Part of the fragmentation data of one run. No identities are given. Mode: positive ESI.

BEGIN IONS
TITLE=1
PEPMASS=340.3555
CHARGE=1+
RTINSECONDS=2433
284.3566 100
286.2463 93
322.2435 24
248.2194 18
285.3321 18
268.2858 18
323.2472 13
296.3376 10
280.3217 9
305.3472 6
200.2025 5
151.0717 4
298.3311 4
164.1487 4
249.2767 4
121.0231 4
270.2527 3
125.9926 3
182.1390 3
154.0455 3
END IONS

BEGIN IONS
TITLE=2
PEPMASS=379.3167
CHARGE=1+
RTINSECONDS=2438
361.3447 100
343.3734 17
319.3042 11
337.4056 9
109.1416 8
362.4280 7
323.3443 7
239.1591 6
225.2422 6
207.2057 6
347.3364 6
265.0359 5
253.2710 5
155.0559 5
193.1878 5
287.3523 5
291.2811 5
179.0942 4
321.3480 4
277.2865 4
151.1269 4
267.3347 4
295.2769 3
95.0792 3
165.1092 3
221.2284 3
123.0570 3
305.3365 3
END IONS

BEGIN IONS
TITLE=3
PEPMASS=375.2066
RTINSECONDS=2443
319.1699 100
357.3023 11
320.2385 9
END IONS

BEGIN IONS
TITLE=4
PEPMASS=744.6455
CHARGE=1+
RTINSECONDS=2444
184.0730 100
120.9658 25
340.2919 16
339.2881 14
685.4368 13
285.2422 13
286.2448 12
460.2512 11
405.2000 10
406.2025 10
459.2445 7
561.4433 7
313.2736 7
312.2607 7
311.2599 7
314.2766 6
431.2107 6
311.2946 5
433.2279 4
432.2169 4
434.2375 4
END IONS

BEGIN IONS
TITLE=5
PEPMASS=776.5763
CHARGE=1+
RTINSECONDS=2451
183.9608 100
758.5603 100
591.6118 16
577.5612 11
759.4822 3
441.2289 3
END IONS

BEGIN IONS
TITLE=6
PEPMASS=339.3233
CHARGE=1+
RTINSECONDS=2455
339.3199 100
285.2782 75
95.0851 38
109.1008 28
97.1007 24
267.2676 22
123.1164 18
111.1164 15
135.1165 11
121.1009 10
137.1322 10
265.2521 8
149.1322 8
247.2418 6
151.1477 5
249.2566 5
139.1116 4
153.1271 4
107.0852 4
163.1478 4
125.1321 4
111.0802 3
165.1636 3
304.3080 3
93.0695 3
125.0959 3
177.1632 3
167.1428 3
103.0750 3
322.3192 2
97.0643 2
END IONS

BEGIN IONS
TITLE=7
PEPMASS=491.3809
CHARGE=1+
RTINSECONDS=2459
473.4098 100
433.4330 37
419.4285 16
474.3258 15
431.3102 11
403.3105 10
435.4413 9
483.3600 8
407.1187 7
455.4567 7
448.9720 6
482.2867 6
270.2740 5
309.2127 5
449.8730 5
375.1637 4
401.4219 4
421.4819 4
393.4706 4
111.0620 4
417.4569 3
137.1791 3
447.4025 3
END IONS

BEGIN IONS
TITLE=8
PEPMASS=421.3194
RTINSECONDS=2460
277.1500 100
403.3693 93
276.2138 87
127.0207 40
275.1118 37
128.1197 35
148.9314 28
149.9119 28
85.0251 18
151.0470 16
404.2564 15
294.1430 15
295.1896 14
361.2458 12
129.0894 9
71.1042 8
362.9341 7
355.4195 7
86.0261 6
137.0644 5
363.9463 4
72.0803 4
274.2147 4
379.2400 4
309.2601 3
177.0934 3
END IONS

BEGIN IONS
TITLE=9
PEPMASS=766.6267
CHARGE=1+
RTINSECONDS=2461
441.2936 100
749.5316 12
748.5205 7
625.5823 6
707.6029 6
668.4828 5
708.7156 4
437.2269 4
END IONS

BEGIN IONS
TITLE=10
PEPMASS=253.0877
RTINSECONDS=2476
235.1332 100
210.9310 76
194.9992 66
192.9423 48
59.0032 24
236.2636 22
196.0741 20
217.1719 12
207.1569 9
138.0985 7
176.9461 6
169.0132 6
175.1334 6
178.1918 6
189.2031 5
194.0461 5
165.1968 5
225.1663 5
151.1567 4
135.0454 4
136.9255 4
99.0204 4
111.0335 4
97.1116 4
221.2509 3
125.1239 3
179.0050 3
END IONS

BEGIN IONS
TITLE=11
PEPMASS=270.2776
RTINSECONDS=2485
253.2144 100
252.1324 63
211.1259 12
206.9487 10
235.2233 9
234.2166 9
123.0102 7
185.0987 7
240.0135 6
196.1259 6
228.2702 6
125.0248 5
217.1474 5
127.0215 5
210.1748 5
152.1253 5
102.1307 5
247.7781 4
242.2188 4
208.2405 4
236.2353 4
83.1156 4
109.0864 3
95.1016 3
195.1533 3
97.0942 3
135.9687 3
138.0386 3
END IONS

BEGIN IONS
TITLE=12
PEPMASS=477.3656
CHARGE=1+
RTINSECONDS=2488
459.4121 100
460.3520 42
419.3462 17
417.4254 12
441.2594 9
321.0298 9
420.8244 9
445.3618 8
337.2493 6
251.2079 6
123.0507 6
393.2105 6
421.5154 6
401.3347 6
392.1429 6
433.1790 5
405.4855 4
418.4966 4
435.2588 4
432.4416 4
468.1364 4
395.2456 3
193.1606 3
455.2881 3
149.1389 3
140.0240 3
309.2564 3
442.3837 3
379.4062 3
431.4668 3
END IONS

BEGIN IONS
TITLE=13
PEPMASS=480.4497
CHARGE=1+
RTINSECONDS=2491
462.3997 100
463.3580 73
480.4448 73
421.4174 10
435.0528 8
406.3666 8
422.2278 7
407.4454 7
420.2882 7
464.5370 6
444.5204 6
424.2020 5
390.4730 5
408.7384 4
419.2574 4
339.1028 4
350.2086 4
341.1318 4
181.0008 3
423.0609 3
394.1790 3
360.2941 3
383.2612 3
448.4036 3
405.3279 3
435.9884 3
392.4261 3
399.1952 3
END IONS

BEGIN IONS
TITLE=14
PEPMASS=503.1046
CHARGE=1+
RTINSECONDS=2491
391.2020 100
363.1709 84
149.0445 80
281.0503 79
307.1087 64
147.0652 46
326.9647 43
299.0610 34
344.9752 31
335.1395 28
221.0839 23
251.0460 16
341.0171 15
415.0363 14
447.2643 12
359.0276 7
167.0549 7
279.0753 5
239.0939 4
324.9860 3
END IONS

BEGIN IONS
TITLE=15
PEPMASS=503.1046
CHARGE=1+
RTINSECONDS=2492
447.2662 100
281.0037 46
415.0486 23
391.2096 8
221.1292 7
341.0066 6
299.0298 6
485.4023 6
END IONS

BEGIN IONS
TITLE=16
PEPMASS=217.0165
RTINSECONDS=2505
157.0724 100
155.0390 81
199.1017 64
173.1179 50
115.0594 17
175.9935 14
175.1558 10
129.0112 7
161.0855 6
158.0000 5
171.0466 5
147.1098 4
133.0540 4
200.1766 3
114.1014 3
END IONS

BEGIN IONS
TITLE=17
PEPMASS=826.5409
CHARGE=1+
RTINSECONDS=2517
184.0728 100
222.0127 28
605.5512 14
627.5341 14
124.0360 5
756.8732 3
465.0264 3
446.9643 3
630.6286 3
329.0610 3
166.0642 3
END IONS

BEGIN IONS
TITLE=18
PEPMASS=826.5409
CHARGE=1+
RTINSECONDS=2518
627.5494 100
808.6912 43
725.6507 26
184.1025 13
741.6407 11
287.0254 11
767.7651 6
641.6494 5
221.9091 5
743.0128 5
739.5704 4
767.0524 4
441.4927 4
809.6261 3
752.4198 3
632.9668 3
636.2906 3
END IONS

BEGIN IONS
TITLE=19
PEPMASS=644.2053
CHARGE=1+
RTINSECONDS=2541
357.0660 100
274.1811 80
355.0614 64
95.0538 62
237.0807 61
500.4389 60
526.4698 59
605.2635 58
639.6946 57
388.8880 57
630.5564 55
220.8747 52
259.3076 49
598.1030 49
293.0696 48
END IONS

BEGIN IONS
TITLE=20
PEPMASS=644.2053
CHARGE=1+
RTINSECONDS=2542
595.1487 100
373.0683 36
357.1085 32
447.1880 32
609.1629 22
355.1278 21
371.0350 19
594.4848 17
356.0197 13
372.1430 12
626.6332 12
579.1526 8
627.6029 8
223.0780 8
445.0106 7
584.3757 7
225.0360 7
625.5576 5
431.0946 5
223.9666 5
446.2148 4
585.4436 4
593.3005 4
END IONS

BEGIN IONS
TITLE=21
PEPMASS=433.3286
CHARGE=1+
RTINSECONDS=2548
289.0787 100
275.0427 86
141.0252 78
127.0061 76
85.0577 45
307.1390 28
293.1036 25
99.0435 21
148.9090 11
415.4041 4
END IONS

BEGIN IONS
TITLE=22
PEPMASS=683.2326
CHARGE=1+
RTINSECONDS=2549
502.5331 100
264.2449 83
503.5412 45
520.5810 38
265.2365 20
521.5563 18
504.6074 14
505.5832 6
665.0430 5
490.5195 4
665.7205 3
625.6733 3
END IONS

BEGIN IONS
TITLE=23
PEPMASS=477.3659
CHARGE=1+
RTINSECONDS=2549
238.0793 100
237.0787 100
163.0603 60
164.0590 17
386.1158 16
405.3279 12
109.1010 10
419.3809 8
128.9530 8
123.1151 7
223.0610 7
224.0569 7
340.6934 6
420.4586 6
361.2632 6
279.2649 5
END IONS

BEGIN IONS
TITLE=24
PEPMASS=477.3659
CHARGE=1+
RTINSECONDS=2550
386.1282 100
459.4751 27
460.3087 15
385.0843 12
419.3157 9
238.0321 4
END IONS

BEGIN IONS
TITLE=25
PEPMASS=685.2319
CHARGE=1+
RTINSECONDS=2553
667.6979 100
504.5331 99
668.6260 61
430.1218 58
265.2499 44
505.5800 44
503.4907 37
627.5010 36
522.6078 36
429.1093 28
264.1507 27
625.6653 27
666.7917 23
521.5900 15
624.9910 14
266.2517 14
631.0978 13
502.5391 13
341.0208 12
623.4464 12
496.3981 12
491.3224 12
342.0805 11
183.9911 10
446.3750 9
449.3640 9
337.2654 8
511.4156 8
467.3880 8
649.9241 8
362.2986 8
495.5138 7
393.0513 7
427.3857 7
475.4673 6
419.3275 6
END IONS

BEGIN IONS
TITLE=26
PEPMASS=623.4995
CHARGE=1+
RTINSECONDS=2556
313.2372 100
623.5070 76
605.6166 33
567.4112 29
367.2610 18
239.1890 18
337.3362 18
158.9103 16
169.1224 14
213.0752 13
171.0800 13
145.0685 12
173.1090 12
565.3884 11
201.0826 11
197.0794 10
185.0645 10
140.9771 9
155.0413 9
161.0404 9
293.3121 9
199.1656 9
143.0013 9
183.0479 8
606.5344 7
551.6176 7
311.2683 7
339.2938 7
181.0222 6
195.0890 6
604.9243 6
225.1098 6
253.1868 6
209.1998 6
157.0394 6
153.1103 5
END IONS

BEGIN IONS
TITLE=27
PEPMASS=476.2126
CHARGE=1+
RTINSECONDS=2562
237.0789 100
163.0603 43
223.0638 7
181.0703 6
281.0505 6
385.1157 4
133.0856 4
299.0587 3
END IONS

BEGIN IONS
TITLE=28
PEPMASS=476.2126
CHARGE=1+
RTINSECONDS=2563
385.1324 100
459.3479 13
237.0801 6
END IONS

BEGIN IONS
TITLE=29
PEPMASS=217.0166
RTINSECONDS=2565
157.0046 100
199.0562 90
173.1212 80
155.0203 75
157.9553 28
174.9938 23
129.0652 14
114.9735 13
175.9864 12
111.0998 10
114.0860 7
158.9579 7
183.1611 4
189.2163 4
121.1352 3
END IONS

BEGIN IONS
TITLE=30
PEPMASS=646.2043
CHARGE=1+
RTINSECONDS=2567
597.1026 100
373.1511 23
357.0331 21
628.5465 17
375.0793 17
611.2311 13
449.1802 13
358.0927 12
627.7548 10
447.1214 10
629.5543 9
341.3841 9
448.1322 8
374.1284 8
610.2990 8
225.0313 6
371.1332 6
359.1337 6
372.1991 6
595.5923 5
542.1179 5
184.0302 4
356.0768 4
590.3994 4
598.7136 4
585.6236 3
586.5842 3
588.5499 3
END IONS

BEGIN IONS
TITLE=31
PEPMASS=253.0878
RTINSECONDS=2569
235.1532 100
195.0581 90
210.9963 81
193.0265 45
59.0456 44
196.1224 40
236.2174 21
217.2413 16
169.1758 13
225.1873 10
179.1626 8
207.2407 8
151.0532 8
177.0894 6
165.1298 6
189.1497 5
146.9861 5
178.1017 5
197.1859 4
126.9635 4
218.2676 4
234.2604 4
125.1099 3
85.0447 3
100.0751 3
175.2277 3
113.1338 3
END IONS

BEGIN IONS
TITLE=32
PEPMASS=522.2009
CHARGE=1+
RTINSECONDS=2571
459.1223 100
237.0489 20
473.1476 11
504.4187 8
251.1071 6
END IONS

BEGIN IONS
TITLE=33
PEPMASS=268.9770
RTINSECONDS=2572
251.2426 100
233.2245 55
252.2567 29
234.2540 18
187.0160 16
177.1927 5
137.1367 4
209.2475 4
223.2328 4
109.1199 3
135.1514 3
195.1562 3
END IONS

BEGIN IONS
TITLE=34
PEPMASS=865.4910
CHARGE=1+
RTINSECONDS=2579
865.4930 100
509.2021 16
463.2185 10
527.2131 10
481.2284 7
176.9922 1
537.2552 1
373.2101 1
124.9370 1
583.2410 1
579.3817 1
198.9743 1
END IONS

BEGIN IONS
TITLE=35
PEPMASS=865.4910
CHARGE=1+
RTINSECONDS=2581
865.4993 100
509.2033 46
463.2261 24
510.2636 9
464.2260 4
527.2885 2
481.2779 2
847.5145 2
END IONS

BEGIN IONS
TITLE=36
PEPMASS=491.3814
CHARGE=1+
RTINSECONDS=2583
491.3759 100
473.4345 78
474.4517 17
431.2041 16
455.4330 15
433.4341 12
429.4673 6
431.9706 5
403.1542 5
404.0727 5
133.0796 4
392.3737 3
309.2965 3
445.4802 3
435.2936 3
428.2505 3
453.1245 3
482.1815 3
333.2529 3
447.2585 3
345.1088 3
482.8236 3
336.3773 2
347.2944 2
417.4102 2
END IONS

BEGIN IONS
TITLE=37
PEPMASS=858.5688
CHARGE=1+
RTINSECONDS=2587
283.0182 100
184.0729 77
284.0222 17
262.2520 15
203.0520 8
475.2234 6
745.7457 5
276.2693 5
435.1765 5
625.0214 5
91.8857 4
312.1604 4
181.0971 4
224.0856 4
326.7065 4
275.1445 4
126.0236 4
854.9501 4
END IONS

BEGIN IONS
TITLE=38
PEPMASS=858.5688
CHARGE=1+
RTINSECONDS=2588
282.9578 100
771.6273 39
598.6404 35
576.6069 35
799.6172 32
673.6393 30
659.5947 26
503.2595 25
696.5744 22
534.6372 21
516.5532 17
800.6846 16
841.6212 14
284.0161 13
840.7064 12
184.0467 12
784.4129 10
597.5599 9
798.4632 9
521.2959 9
616.5733 9
507.4089 7
520.2975 7
773.6603 7
656.6782 6
575.6277 6
827.7559 5
675.6037 5
753.5601 5
849.6806 5
805.3929 4
836.6065 4
442.2808 4
265.9480 4
790.3719 4
776.7361 4
END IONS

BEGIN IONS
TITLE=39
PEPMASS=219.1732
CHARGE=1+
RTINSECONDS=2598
149.1152 100
163.1246 71
201.1778 65
161.0428 36
135.1170 35
159.0032 28
95.0413 26
175.0380 25
123.1515 24
178.0082 16
202.1366 16
121.1252 15
192.1383 13
113.0778 12
191.1353 11
145.0999 9
97.0637 9
173.1706 8
162.0805 8
83.0894 8
137.1307 7
100.0632 7
135.9679 5
156.9715 4
143.1170 4
END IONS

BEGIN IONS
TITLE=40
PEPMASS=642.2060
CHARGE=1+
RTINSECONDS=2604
593.2067 100
355.1566 76
371.1086 70
625.5448 58
624.5894 38
445.1088 33
607.3092 25
623.6389 18
223.0460 18
582.6349 17
606.4649 12
584.3286 11
553.5917 9
585.2688 9
598.8493 7
591.5334 7
207.1276 7
581.8366 6
610.4924 6
557.5656 6
577.1581 6
313.3130 6
329.3708 5
600.7323 5
407.4397 5
583.5483 5
579.9653 5
630.2350 5
354.3423 4
469.5362 4
564.5721 4
455.4273 4
362.4278 4
589.8933 4
327.8080 4
351.3869 4
END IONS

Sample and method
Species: Homo sapiens
Instrument: LTQ Orbitrap Velos
This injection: treatment: mock infection; time: 7 hours; method: lipidomics, positive mode; material: Calu-3 2B4 cells
Data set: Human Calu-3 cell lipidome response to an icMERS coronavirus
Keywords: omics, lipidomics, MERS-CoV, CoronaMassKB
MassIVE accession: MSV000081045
